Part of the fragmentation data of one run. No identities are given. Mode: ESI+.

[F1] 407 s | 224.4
x=55.1 y=171
x=57.1 y=331
x=83.2 y=62
x=89.1 y=1000
x=93.2 y=108
x=101.2 y=116
x=114.1 y=122
x=133.2 y=272
x=142.1 y=67
x=145.3 y=135
x=151.2 y=367
x=165.2 y=92
x=207.4 y=389
x=224.4 y=233

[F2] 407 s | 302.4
x=102.2 y=75
x=116.2 y=50
x=166.2 y=47
x=208.3 y=449
x=209.3 y=83
x=226.3 y=100
x=240.3 y=61
x=266.4 y=79
x=267.4 y=105
x=270.4 y=126
x=285.4 y=44
x=302.4 y=68
x=302.5 y=73
x=302.5 y=1000

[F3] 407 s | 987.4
x=173.5 y=1000
x=173.6 y=135
x=174.7 y=59
x=178.5 y=61
x=180.2 y=63
x=199.8 y=63
x=207.9 y=73
x=252.9 y=59
x=272.0 y=63
x=518.5 y=77
x=631.7 y=73
x=727.6 y=69
x=782.5 y=73
x=903.0 y=80

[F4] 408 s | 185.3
x=55.1 y=164
x=79.1 y=88
x=83.1 y=76
x=85.0 y=33
x=97.2 y=1000
x=111.2 y=374
x=125.2 y=981
x=143.2 y=189
x=153.2 y=342
x=157.2 y=56

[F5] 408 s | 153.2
x=55.1 y=453
x=55.1 y=51
x=79.1 y=242
x=81.2 y=46
x=83.1 y=82
x=93.2 y=63
x=95.1 y=69
x=97.2 y=581
x=107.2 y=44
x=125.2 y=1000
x=125.2 y=91
x=143.2 y=259
x=153.2 y=194
x=153.2 y=200

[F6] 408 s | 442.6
x=347.5 y=522
x=347.5 y=365
x=365.5 y=366
x=375.5 y=453
x=375.5 y=419
x=379.5 y=441
x=389.5 y=445
x=393.5 y=643
x=393.5 y=381
x=407.5 y=1000
x=407.6 y=858
x=425.6 y=771
x=425.6 y=500
x=442.6 y=416

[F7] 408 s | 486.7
x=359.5 y=344
x=373.5 y=479
x=391.5 y=665
x=401.5 y=382
x=405.6 y=373
x=419.5 y=724
x=423.6 y=325
x=433.6 y=550
x=433.6 y=502
x=437.6 y=592
x=451.6 y=1000
x=451.6 y=561
x=452.6 y=361
x=469.6 y=515

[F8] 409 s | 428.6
x=275.4 y=352
x=317.4 y=441
x=335.4 y=682
x=349.5 y=388
x=353.5 y=405
x=363.5 y=629
x=363.5 y=426
x=367.5 y=490
x=377.5 y=403
x=377.5 y=410
x=381.5 y=778
x=395.5 y=1000
x=395.6 y=650
x=413.6 y=742

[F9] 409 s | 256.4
x=96.2 y=59
x=124.2 y=401
x=136.2 y=48
x=164.2 y=89
x=173.5 y=31
x=182.3 y=48
x=196.3 y=192
x=196.3 y=60
x=212.4 y=172
x=224.3 y=52
x=224.3 y=183
x=239.4 y=36
x=256.4 y=1000
x=256.4 y=41

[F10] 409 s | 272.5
x=135.2 y=38
x=146.2 y=176
x=171.3 y=43
x=177.3 y=33
x=195.3 y=38
x=214.4 y=48
x=223.3 y=39
x=237.3 y=48
x=240.4 y=49
x=254.4 y=52
x=255.4 y=56
x=272.4 y=33
x=272.4 y=141
x=272.5 y=1000

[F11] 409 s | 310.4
x=59.1 y=1000
x=60.1 y=245
x=117.2 y=105
x=250.4 y=117
x=251.3 y=85
x=275.4 y=113
x=278.4 y=144
x=278.4 y=118
x=293.4 y=140
x=310.4 y=130
x=310.5 y=226
x=310.5 y=120
x=310.5 y=245
x=310.6 y=112

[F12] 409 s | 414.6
x=259.4 y=330
x=287.4 y=316
x=301.4 y=344
x=305.4 y=317
x=319.4 y=543
x=337.5 y=418
x=347.5 y=586
x=351.5 y=437
x=361.5 y=388
x=365.5 y=779
x=379.5 y=1000
x=379.6 y=362
x=397.5 y=746
x=414.6 y=402

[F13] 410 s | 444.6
x=303.4 y=287
x=317.4 y=294
x=331.4 y=389
x=349.5 y=479
x=363.5 y=341
x=367.5 y=298
x=377.5 y=648
x=381.5 y=347
x=391.5 y=423
x=391.6 y=273
x=395.5 y=586
x=409.6 y=1000
x=409.6 y=394
x=427.6 y=560

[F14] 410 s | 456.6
x=331.4 y=277
x=345.5 y=379
x=363.5 y=267
x=363.5 y=487
x=373.5 y=321
x=377.5 y=244
x=377.5 y=295
x=391.5 y=588
x=405.6 y=490
x=409.6 y=416
x=423.5 y=440
x=423.6 y=1000
x=441.6 y=291
x=441.6 y=464

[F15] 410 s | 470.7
x=343.5 y=280
x=357.5 y=369
x=375.5 y=422
x=385.5 y=285
x=389.5 y=336
x=403.5 y=568
x=407.6 y=279
x=417.6 y=391
x=421.6 y=447
x=435.6 y=296
x=435.6 y=1000
x=435.6 y=349
x=453.6 y=612
x=470.7 y=380

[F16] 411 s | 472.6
x=331.4 y=343
x=377.5 y=639
x=387.5 y=347
x=395.5 y=381
x=405.5 y=684
x=405.6 y=554
x=409.6 y=526
x=419.5 y=403
x=419.6 y=631
x=423.5 y=637
x=437.6 y=1000
x=437.6 y=955
x=455.6 y=530
x=455.6 y=429

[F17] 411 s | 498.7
x=173.5 y=504
x=387.5 y=496
x=405.5 y=519
x=405.6 y=615
x=415.6 y=600
x=433.5 y=637
x=433.6 y=920
x=447.6 y=701
x=451.6 y=603
x=451.6 y=562
x=465.6 y=690
x=465.6 y=1000
x=466.6 y=574
x=483.7 y=500

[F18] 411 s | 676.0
x=156.3 y=11
x=173.5 y=13
x=176.3 y=113
x=177.3 y=13
x=206.3 y=23
x=294.5 y=13
x=354.5 y=54
x=601.9 y=235
x=603.0 y=101
x=658.1 y=8
x=676.0 y=28
x=676.0 y=1000
x=676.1 y=30

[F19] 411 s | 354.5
x=80.1 y=118
x=88.1 y=255
x=95.2 y=209
x=140.2 y=69
x=166.3 y=79
x=175.3 y=77
x=202.3 y=162
x=203.3 y=79
x=234.4 y=116
x=262.4 y=156
x=294.5 y=588
x=295.5 y=81
x=322.5 y=68
x=354.5 y=1000

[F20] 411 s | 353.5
x=80.1 y=187
x=88.1 y=409
x=95.2 y=278
x=140.2 y=101
x=166.3 y=119
x=175.3 y=126
x=202.3 y=223
x=203.3 y=137
x=205.3 y=124
x=230.3 y=105
x=234.4 y=185
x=262.4 y=264
x=294.5 y=1000
x=322.5 y=112

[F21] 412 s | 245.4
x=67.1 y=173
x=79.1 y=267
x=81.2 y=280
x=93.2 y=290
x=107.2 y=184
x=121.2 y=926
x=135.3 y=342
x=139.2 y=330
x=145.2 y=280
x=163.3 y=467
x=181.3 y=187
x=185.3 y=211
x=227.4 y=390
x=245.4 y=1000

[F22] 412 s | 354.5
x=80.1 y=121
x=88.1 y=245
x=95.2 y=205
x=140.2 y=62
x=166.3 y=83
x=175.3 y=85
x=202.3 y=148
x=203.3 y=81
x=230.3 y=67
x=234.4 y=121
x=262.4 y=156
x=294.5 y=585
x=322.5 y=68
x=354.5 y=1000

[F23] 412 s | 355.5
x=80.1 y=96
x=88.1 y=258
x=95.2 y=122
x=96.2 y=67
x=176.3 y=56
x=203.3 y=118
x=204.3 y=63
x=231.3 y=59
x=235.4 y=115
x=263.4 y=150
x=294.5 y=71
x=295.5 y=600
x=323.5 y=69
x=355.5 y=1000

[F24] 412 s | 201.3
x=67.1 y=84
x=81.2 y=256
x=95.2 y=604
x=105.2 y=76
x=107.2 y=64
x=109.2 y=148
x=123.2 y=970
x=133.2 y=59
x=141.2 y=146
x=151.2 y=1000
x=155.3 y=185
x=169.3 y=102
x=183.3 y=97
x=201.3 y=161

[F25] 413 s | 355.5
x=80.1 y=90
x=88.1 y=207
x=95.2 y=130
x=96.2 y=65
x=173.5 y=71
x=203.3 y=96
x=235.4 y=112
x=263.4 y=145
x=294.5 y=82
x=295.5 y=570
x=321.5 y=65
x=323.5 y=70
x=339.5 y=82
x=355.5 y=1000

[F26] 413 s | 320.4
x=173.5 y=38
x=186.2 y=90
x=218.3 y=59
x=232.3 y=66
x=260.3 y=1000
x=261.4 y=76
x=288.4 y=111
x=288.4 y=39
x=302.5 y=38
x=302.5 y=62
x=320.5 y=97
x=320.5 y=200
x=320.5 y=571
x=320.6 y=71

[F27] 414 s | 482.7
x=387.5 y=428
x=415.6 y=549
x=429.6 y=333
x=429.6 y=363
x=433.5 y=344
x=433.6 y=502
x=447.6 y=1000
x=447.6 y=542
x=448.6 y=372
x=451.6 y=335
x=465.6 y=655
x=482.7 y=500
x=482.7 y=563
x=482.8 y=476

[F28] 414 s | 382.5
x=287.4 y=513
x=305.4 y=464
x=315.4 y=401
x=319.5 y=395
x=322.4 y=373
x=333.4 y=434
x=333.5 y=480
x=347.5 y=939
x=350.5 y=549
x=365.5 y=419
x=365.5 y=1000
x=382.5 y=635
x=382.6 y=593
x=382.6 y=376

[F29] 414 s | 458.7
x=333.4 y=381
x=347.5 y=417
x=365.5 y=619
x=375.5 y=435
x=379.5 y=483
x=393.5 y=753
x=393.5 y=472
x=397.5 y=447
x=407.5 y=530
x=407.6 y=442
x=411.5 y=756
x=425.6 y=1000
x=425.6 y=691
x=443.6 y=474

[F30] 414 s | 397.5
x=259.4 y=69
x=287.4 y=71
x=303.4 y=94
x=317.5 y=74
x=319.4 y=73
x=331.4 y=81
x=349.5 y=74
x=363.5 y=152
x=366.5 y=145
x=379.6 y=339
x=380.5 y=74
x=381.5 y=146
x=397.6 y=70
x=397.7 y=1000

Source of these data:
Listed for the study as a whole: Synechococcus, environmental samples
MS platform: Orbitrap ID-X
Method: Orbitrap ID-X, positive mode, MS2
Extract: PPL solid-phase extraction
Dataset: DOM Interlab-LCMS 2021 - lab13
Tags: DOM, Interlab study
